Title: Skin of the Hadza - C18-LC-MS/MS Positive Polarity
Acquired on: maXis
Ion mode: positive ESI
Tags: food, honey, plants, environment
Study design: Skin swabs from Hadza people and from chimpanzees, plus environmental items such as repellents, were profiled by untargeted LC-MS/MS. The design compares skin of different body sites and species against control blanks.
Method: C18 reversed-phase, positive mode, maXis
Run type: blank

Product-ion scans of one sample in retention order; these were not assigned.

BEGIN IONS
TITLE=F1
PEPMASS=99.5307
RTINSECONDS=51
79.017 39
88.024 100
90.914 8
92.007 14
97.028 63
END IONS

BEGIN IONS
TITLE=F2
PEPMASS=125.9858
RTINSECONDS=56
89.065 10
101.072 10
125.984 100
END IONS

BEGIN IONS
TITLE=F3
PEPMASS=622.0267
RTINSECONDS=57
204.970 23
212.968 32
267.939 26
269.925 23
311.871 35
323.218 26
333.958 25
347.959 25
350.947 25
351.955 26
382.899 23
457.785 23
497.345 43
531.736 23
539.697 29
558.018 27
577.762 27
622.027 100
END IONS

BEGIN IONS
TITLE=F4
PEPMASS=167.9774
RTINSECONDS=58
84.959 12
95.083 10
122.969 12
125.987 14
126.951 11
130.934 14
132.008 15
139.052 16
139.979 25
144.964 13
146.005 12
146.991 9
149.967 37
154.972 12
155.983 12
162.007 20
164.992 28
167.977 100
END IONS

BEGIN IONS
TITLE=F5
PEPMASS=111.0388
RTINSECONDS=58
79.016 62
81.011 16
82.029 54
86.057 4
87.002 46
88.021 60
90.009 53
91.025 48
96.999 18
97.027 41
99.012 100
106.037 52
107.022 51
108.043 50
109.036 57
END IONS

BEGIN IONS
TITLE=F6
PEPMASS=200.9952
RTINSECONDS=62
88.079 38
114.977 49
115.981 78
118.085 32
123.108 40
134.985 41
143.844 42
144.004 40
153.959 26
158.961 50
159.968 59
161.975 38
166.069 35
177.981 100
181.010 30
183.984 35
184.994 42
195.996 38
END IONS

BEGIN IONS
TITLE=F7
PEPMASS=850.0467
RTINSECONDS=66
171.056 42
210.970 44
246.923 41
328.953 42
468.428 43
509.256 61
513.180 40
545.159 41
587.748 48
651.078 38
655.998 37
675.965 36
716.227 42
740.181 52
808.001 100
809.023 35
812.860 39
850.052 58
END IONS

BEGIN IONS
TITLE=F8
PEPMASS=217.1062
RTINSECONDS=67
112.020 38
113.963 38
115.975 34
125.989 25
147.994 44
157.087 49
158.054 29
158.838 18
175.124 30
176.931 35
180.087 4
191.021 39
192.944 24
194.951 42
195.991 35
198.157 35
217.104 100
END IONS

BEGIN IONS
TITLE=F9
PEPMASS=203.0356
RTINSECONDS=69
95.978 51
101.065 68
115.979 40
130.008 38
130.088 52
139.984 40
142.961 45
143.964 49
143.994 50
144.996 47
162.005 100
162.997 42
171.986 63
178.994 70
180.015 54
180.971 63
181.989 58
186.952 39
END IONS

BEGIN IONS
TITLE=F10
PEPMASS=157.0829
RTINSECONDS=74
97.023 47
111.970 74
112.073 58
114.969 38
120.921 49
126.979 34
127.057 53
139.978 17
147.062 17
149.984 62
157.082 100
END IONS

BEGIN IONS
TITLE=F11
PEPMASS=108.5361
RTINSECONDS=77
82.985 65
87.002 79
96.009 100
97.028 50
98.016 70
END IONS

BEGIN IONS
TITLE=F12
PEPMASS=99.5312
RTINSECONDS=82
79.018 81
81.044 65
81.889 6
88.025 67
97.009 75
97.028 100
END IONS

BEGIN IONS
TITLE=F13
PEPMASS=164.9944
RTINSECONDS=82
84.958 58
86.984 8
109.023 100
114.967 70
119.974 53
124.088 64
130.969 61
140.990 67
141.976 95
151.968 16
162.004 61
END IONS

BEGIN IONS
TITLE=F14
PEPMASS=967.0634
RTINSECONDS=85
125.035 29
248.925 24
264.026 18
339.309 17
433.938 18
452.695 19
544.331 20
545.820 17
656.107 21
678.009 19
782.591 29
789.945 16
800.895 17
844.829 18
902.016 27
920.706 16
922.000 100
922.994 25
END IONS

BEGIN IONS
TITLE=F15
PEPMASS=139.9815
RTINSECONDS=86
80.945 13
82.025 14
88.021 11
98.957 11
98.987 7
112.079 14
114.977 11
115.970 9
116.964 48
121.972 25
123.855 5
126.963 14
127.021 10
128.980 5
131.967 6
134.978 13
138.030 14
139.982 100
END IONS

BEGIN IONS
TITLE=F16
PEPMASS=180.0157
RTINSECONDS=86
111.969 42
119.961 43
139.972 64
139.988 50
140.951 41
142.170 44
143.995 61
157.993 100
159.010 37
162.005 55
162.996 32
166.985 39
170.040 25
177.030 54
180.016 8
END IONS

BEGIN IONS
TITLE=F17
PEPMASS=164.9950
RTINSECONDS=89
101.962 68
119.154 77
124.086 92
126.970 60
141.978 62
142.021 83
148.020 100
149.096 65
160.987 55
END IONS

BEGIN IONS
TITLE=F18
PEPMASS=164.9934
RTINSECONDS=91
82.939 43
85.014 41
100.933 37
124.085 43
133.061 51
134.012 39
137.988 100
141.954 37
141.976 50
143.956 48
147.974 72
END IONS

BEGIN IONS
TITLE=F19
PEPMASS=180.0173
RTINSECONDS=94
83.019 33
84.958 38
95.972 32
139.960 33
141.981 35
143.997 33
144.018 44
144.979 41
145.940 39
147.040 26
151.094 37
153.954 34
157.975 100
157.998 38
158.978 44
162.003 28
162.997 43
164.993 43
END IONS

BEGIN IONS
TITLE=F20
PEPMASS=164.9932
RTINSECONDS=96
82.027 49
82.939 37
106.021 51
106.957 47
114.973 56
118.935 49
124.085 100
128.027 47
136.953 43
137.986 54
141.981 69
142.986 78
146.936 48
146.996 63
150.974 63
155.971 54
156.809 38
164.992 69
END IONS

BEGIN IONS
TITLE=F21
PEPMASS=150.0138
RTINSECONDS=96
90.006 5
116.977 60
122.021 55
128.023 45
129.994 33
130.968 58
131.028 54
132.000 49
139.865 5
150.017 100
END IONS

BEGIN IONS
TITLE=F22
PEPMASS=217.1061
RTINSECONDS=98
98.953 24
117.050 3
117.112 3
125.990 66
139.023 30
145.976 25
158.106 35
158.927 34
174.960 29
176.929 59
176.949 17
177.931 38
191.012 26
192.943 34
194.939 41
194.998 24
212.955 41
217.108 100
END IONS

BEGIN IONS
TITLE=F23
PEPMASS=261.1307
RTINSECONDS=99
84.961 100
97.990 51
143.996 44
160.992 41
162.015 73
162.999 30
178.991 44
197.013 30
199.025 36
203.031 69
215.054 38
221.041 69
235.968 32
236.904 73
240.961 59
243.082 40
251.001 62
261.131 65
END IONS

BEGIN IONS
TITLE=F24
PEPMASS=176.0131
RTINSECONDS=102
106.988 34
116.114 5
128.967 36
130.939 29
132.008 50
155.041 58
157.974 100
176.012 44
END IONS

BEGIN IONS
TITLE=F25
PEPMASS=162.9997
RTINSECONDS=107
84.960 41
98.989 25
121.971 19
122.017 17
138.987 22
139.030 19
139.981 100
140.030 19
140.984 20
140.988 24
144.996 19
145.948 19
149.984 18
159.980 19
162.999 39
END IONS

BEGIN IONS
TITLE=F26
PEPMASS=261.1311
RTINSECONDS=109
129.997 35
130.083 35
143.999 25
144.986 27
161.978 33
162.010 30
163.014 28
172.030 21
180.017 28
191.043 14
199.991 28
201.022 22
203.038 23
217.959 38
218.958 19
221.037 27
261.132 100
END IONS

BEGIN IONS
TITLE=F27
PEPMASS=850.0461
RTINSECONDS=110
221.951 43
319.939 49
400.750 55
452.945 43
467.704 35
509.743 50
543.965 52
561.742 45
604.791 40
611.950 33
645.695 36
652.376 35
656.001 40
737.439 41
742.545 39
751.941 40
807.994 100
809.004 62
END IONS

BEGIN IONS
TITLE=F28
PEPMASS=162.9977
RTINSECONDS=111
80.943 23
84.959 31
97.991 35
103.049 43
121.967 71
122.014 8
128.034 32
138.987 43
139.983 100
140.044 5
140.985 60
143.999 36
144.049 3
144.991 26
149.981 28
END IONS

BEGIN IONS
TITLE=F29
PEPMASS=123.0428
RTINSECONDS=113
79.020 63
82.027 23
88.020 45
88.049 19
88.064 23
91.023 100
95.031 52
97.028 50
97.044 36
105.067 44
123.042 39
END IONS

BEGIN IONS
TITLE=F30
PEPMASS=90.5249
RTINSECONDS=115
77.437 15
79.018 52
80.099 13
83.352 5
88.021 100
END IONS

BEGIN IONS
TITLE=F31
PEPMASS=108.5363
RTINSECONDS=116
96.009 100
97.001 74
97.024 90
106.031 98
END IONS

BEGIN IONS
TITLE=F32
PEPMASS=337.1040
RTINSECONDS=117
130.085 36
182.901 40
202.113 43
210.985 30
231.134 48
243.901 38
274.880 31
275.896 51
287.916 48
290.035 34
296.884 32
297.926 38
308.894 26
316.187 41
316.894 24
320.774 35
329.201 39
337.106 100
END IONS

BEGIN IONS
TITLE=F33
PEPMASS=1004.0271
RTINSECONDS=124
266.997 15
448.922 19
489.230 21
540.882 17
623.708 15
676.721 19
711.180 21
786.492 19
793.662 16
807.811 18
808.653 17
851.212 21
853.870 17
855.166 21
868.632 16
943.986 100
944.983 43
995.220 21
END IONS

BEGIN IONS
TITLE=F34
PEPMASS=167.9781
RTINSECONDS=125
80.941 25
84.960 24
99.960 27
107.952 23
109.940 22
112.954 30
121.975 35
126.951 22
130.959 20
139.981 32
140.033 22
144.960 24
146.972 20
156.978 20
159.048 22
162.005 44
164.990 54
167.978 100
END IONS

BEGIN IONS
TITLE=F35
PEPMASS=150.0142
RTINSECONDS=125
104.010 58
126.972 45
132.008 41
139.981 100
142.085 9
150.013 64
END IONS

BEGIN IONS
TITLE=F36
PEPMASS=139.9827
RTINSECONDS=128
76.907 14
82.023 25
88.021 26
95.084 13
97.027 27
98.957 25
100.026 27
114.966 16
116.967 57
119.068 2
121.971 33
123.975 19
139.982 100
END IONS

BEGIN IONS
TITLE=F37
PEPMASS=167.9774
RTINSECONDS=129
80.943 20
84.959 54
85.967 20
98.955 20
102.968 21
125.988 57
136.944 23
138.033 24
144.962 23
144.983 22
146.031 21
150.030 19
151.077 20
155.984 21
160.065 24
161.100 23
162.010 20
167.977 100
END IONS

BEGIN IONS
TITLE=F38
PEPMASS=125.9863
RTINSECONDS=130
76.935 21
84.958 100
95.018 42
96.040 6
97.994 37
102.968 27
108.043 28
115.025 67
116.964 58
120.980 32
END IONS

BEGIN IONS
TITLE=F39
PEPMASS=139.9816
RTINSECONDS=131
80.945 20
82.026 16
97.988 5
98.955 19
111.081 14
116.965 29
118.044 32
119.858 12
121.076 50
121.969 24
127.973 11
128.005 8
128.038 23
139.981 100
END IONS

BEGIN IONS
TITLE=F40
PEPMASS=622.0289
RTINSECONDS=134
85.097 20
224.958 14
227.935 22
289.991 17
290.943 27
309.950 18
312.929 19
351.972 14
374.938 15
386.874 19
415.981 20
447.793 17
447.856 14
545.695 17
548.448 14
555.844 22
557.448 18
622.022 100
END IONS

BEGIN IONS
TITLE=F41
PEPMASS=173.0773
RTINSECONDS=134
84.934 70
98.955 52
109.104 46
109.959 57
114.094 63
122.023 86
124.995 74
125.983 60
131.948 40
132.004 65
146.026 65
150.019 65
151.013 31
157.994 69
167.952 60
173.080 100
END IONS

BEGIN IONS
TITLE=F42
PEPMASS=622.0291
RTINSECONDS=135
184.961 12
246.913 11
250.938 11
267.943 12
290.927 15
306.032 15
307.959 14
347.141 14
390.890 12
480.013 11
492.980 12
539.998 14
542.983 13
558.022 17
573.600 15
587.106 11
603.966 12
622.029 100
END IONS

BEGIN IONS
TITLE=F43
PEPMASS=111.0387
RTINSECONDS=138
79.016 26
81.959 14
87.005 46
87.056 5
88.024 54
90.010 39
92.928 9
96.008 47
97.026 53
98.955 10
99.011 100
99.082 4
100.030 20
108.014 28
END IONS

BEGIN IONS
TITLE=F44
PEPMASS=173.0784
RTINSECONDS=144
84.950 38
108.956 31
112.051 56
116.966 25
126.983 31
128.016 34
132.003 30
132.930 43
136.905 21
142.099 31
150.016 57
154.967 50
167.952 10
173.078 100
END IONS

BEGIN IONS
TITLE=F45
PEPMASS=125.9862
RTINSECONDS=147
84.958 100
102.027 50
END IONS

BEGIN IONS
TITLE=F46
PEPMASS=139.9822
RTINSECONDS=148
80.942 33
82.025 62
97.991 30
98.953 57
114.094 44
116.962 37
117.966 34
121.968 31
126.957 35
139.984 100
END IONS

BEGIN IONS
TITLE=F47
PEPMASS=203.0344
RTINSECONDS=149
84.964 33
101.946 33
121.968 30
124.964 33
132.967 30
143.996 100
144.988 35
148.095 29
148.115 53
161.010 28
161.093 26
162.007 39
162.023 45
176.975 30
178.983 29
180.019 32
186.959 28
188.122 45
END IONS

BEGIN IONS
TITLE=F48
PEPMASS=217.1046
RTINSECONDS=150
87.041 35
97.992 23
119.961 23
125.044 37
158.079 28
158.923 31
159.058 21
172.098 23
173.004 20
174.960 35
175.039 32
185.950 45
193.995 39
194.940 23
197.938 19
199.143 26
206.979 27
217.106 100
END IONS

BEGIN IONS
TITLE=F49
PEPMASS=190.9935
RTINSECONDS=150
80.942 13
107.932 10
116.966 23
121.973 11
122.972 13
126.951 12
130.085 11
139.982 16
151.948 10
154.973 11
166.985 18
167.977 100
168.975 10
169.979 16
172.960 10
179.082 12
185.961 10
190.995 19
END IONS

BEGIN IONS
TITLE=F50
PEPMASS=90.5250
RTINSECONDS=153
77.521 5
79.017 100
85.998 12
87.506 15
88.023 52
END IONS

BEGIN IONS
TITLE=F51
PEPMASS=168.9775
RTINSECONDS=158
84.959 66
105.984 57
116.966 59
126.950 53
126.965 60
128.048 100
129.019 46
136.006 41
139.979 38
149.974 79
151.089 36
168.976 70
END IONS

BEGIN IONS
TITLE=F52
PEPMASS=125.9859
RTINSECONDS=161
84.958 100
99.081 35
109.097 36
116.964 49
118.011 58
125.983 41
END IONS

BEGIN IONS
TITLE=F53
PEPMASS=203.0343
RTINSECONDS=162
84.961 41
130.008 49
139.988 57
143.996 77
158.980 44
161.962 37
162.008 100
163.001 32
163.067 49
172.001 69
178.975 44
179.052 45
180.016 48
181.015 62
185.042 41
186.011 41
197.999 42
198.142 63
END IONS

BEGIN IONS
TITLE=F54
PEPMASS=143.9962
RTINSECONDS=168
79.900 3
83.022 34
84.960 89
88.058 3
100.951 22
104.010 28
122.016 35
125.986 40
133.038 30
140.947 30
143.998 100
END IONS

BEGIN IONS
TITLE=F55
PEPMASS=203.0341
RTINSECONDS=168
84.959 18
97.992 25
101.952 17
106.084 24
137.979 29
143.996 100
150.049 21
157.025 19
158.987 25
161.017 31
162.006 63
162.955 17
163.995 17
176.985 14
193.001 15
197.000 21
198.139 30
200.931 14
END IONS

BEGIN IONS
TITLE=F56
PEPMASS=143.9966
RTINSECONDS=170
84.957 74
86.097 4
98.093 36
104.010 25
106.973 4
111.039 7
115.998 41
122.021 41
125.966 41
125.990 38
143.995 100
END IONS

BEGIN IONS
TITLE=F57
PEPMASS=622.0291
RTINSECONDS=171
251.817 21
269.954 20
287.953 31
289.947 20
307.118 31
309.950 18
313.133 19
331.959 20
349.972 24
393.968 18
461.178 19
464.900 34
511.522 17
548.973 17
584.295 20
603.036 21
620.230 18
622.030 100
END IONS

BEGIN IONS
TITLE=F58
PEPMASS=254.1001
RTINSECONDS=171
111.113 15
115.081 12
123.115 17
133.091 16
172.096 70
173.101 15
177.033 18
184.080 14
186.112 14
194.077 12
212.020 16
214.008 11
219.128 15
233.161 22
234.858 18
248.008 11
252.155 12
254.098 100
END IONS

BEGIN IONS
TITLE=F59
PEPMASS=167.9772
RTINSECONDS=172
84.959 34
118.965 24
121.972 26
125.984 53
126.970 20
131.928 20
138.987 30
139.979 56
140.980 26
143.997 53
145.962 25
145.998 11
146.029 19
149.949 20
149.969 23
150.974 12
155.983 32
167.976 100
END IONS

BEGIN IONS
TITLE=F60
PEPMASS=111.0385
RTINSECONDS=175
79.015 48
87.004 62
88.006 66
88.022 100
96.999 41
97.029 64
106.054 12
109.012 45
111.039 51
END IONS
